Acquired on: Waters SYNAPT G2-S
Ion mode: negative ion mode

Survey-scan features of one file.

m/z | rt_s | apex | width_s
367.215 | 574 | 6.1e3 | 40
117.928 | 574 | 4.4e3 | 149
271.227 | 574 | 3.9e3 | 15
491.358 | 574 | 3.3e3 | 29
238.835 | 586 | 4.6e3 | 57
342.872 | 586 | 2.6e3 | 57
307.194 | 589 | 7.3e3 | 44
222.840 | 589 | 2.4e3 | 65
306.822 | 589 | 2.2e3 | 49
200.858 | 598 | 5.1e3 | 102
355.157 | 606 | 3.9e4 | 12
144.923 | 614 | 8.2e3 | 166
100.933 | 623 | 9.8e3 | 213
383.188 | 643 | 1.0e4 | 13
339.199 | 646 | 1.1e5 | 68
407.186 | 646 | 6.9e3 | 68
411.241 | 659 | 2.7e3 | 33
307.194 | 671 | 6.1e4 | 36
265.147 | 671 | 4.1e4 | 28
375.181 | 671 | 2.8e3 | 33
297.152 | 674 | 8.6e3 | 48
303.199 | 687 | 7.7e3 | 53
405.191 | 687 | 3.4e3 | 36
337.204 | 691 | 5.8e4 | 36
321.174 | 784 | 2.2e3 | 28
381.230 | 792 | 9.1e4 | 17
449.217 | 792 | 7.4e3 | 17
134.895 | 792 | 6.4e3 | 130
136.892 | 792 | 2.6e3 | 133
468.895 | 795 | 9.9e3 | 20
536.882 | 795 | 8.4e3 | 17
332.921 | 795 | 8.3e3 | 25
400.908 | 795 | 8.1e3 | 20
620.842 | 795 | 6.5e3 | 20
552.856 | 795 | 6.4e3 | 17
688.829 | 795 | 6.0e3 | 17
484.868 | 795 | 5.1e3 | 20
264.934 | 795 | 4.9e3 | 40
568.829 | 795 | 3.3e3 | 17
788.763 | 795 | 3.2e3 | 17
416.881 | 795 | 3.2e3 | 73
348.894 | 795 | 3.0e3 | 33
379.154 | 795 | 2.7e3 | 20
652.790 | 795 | 2.4e3 | 22
500.841 | 795 | 2.4e3 | 25
311.168 | 800 | 3.1e4 | 25
248.960 | 800 | 3.0e4 | 20
316.947 | 800 | 2.4e4 | 20
112.986 | 800 | 2.2e4 | 29
384.934 | 800 | 1.3e4 | 17
180.973 | 800 | 1.1e4 | 20
452.921 | 800 | 9.8e3 | 17
520.908 | 800 | 6.8e3 | 17
238.931 | 800 | 2.6e3 | 90
130.966 | 807 | 5.8e3 | 25
146.962 | 807 | 5.5e3 | 12
309.173 | 807 | 3.8e3 | 20
304.913 | 807 | 3.8e3 | 17
116.928 | 812 | 2.6e4 | 17
168.989 | 812 | 5.8e3 | 17
117.928 | 812 | 2.8e3 | 17
219.845 | 812 | 2.8e3 | 13
280.621 | 812 | 2.1e3 | 13
224.061 | 816 | 2.7e3 | 21
145.931 | 824 | 1.7e4 | 41
101.941 | 824 | 5.1e3 | 33
151.923 | 824 | 3.8e3 | 53
235.926 | 829 | 8.9e3 | 44
352.852 | 829 | 5.8e3 | 36
195.913 | 829 | 4.2e3 | 61
356.830 | 829 | 3.3e3 | 33
262.857 | 829 | 2.4e3 | 33
420.839 | 832 | 3.8e3 | 36
207.931 | 832 | 3.0e3 | 41
424.816 | 832 | 2.4e3 | 41
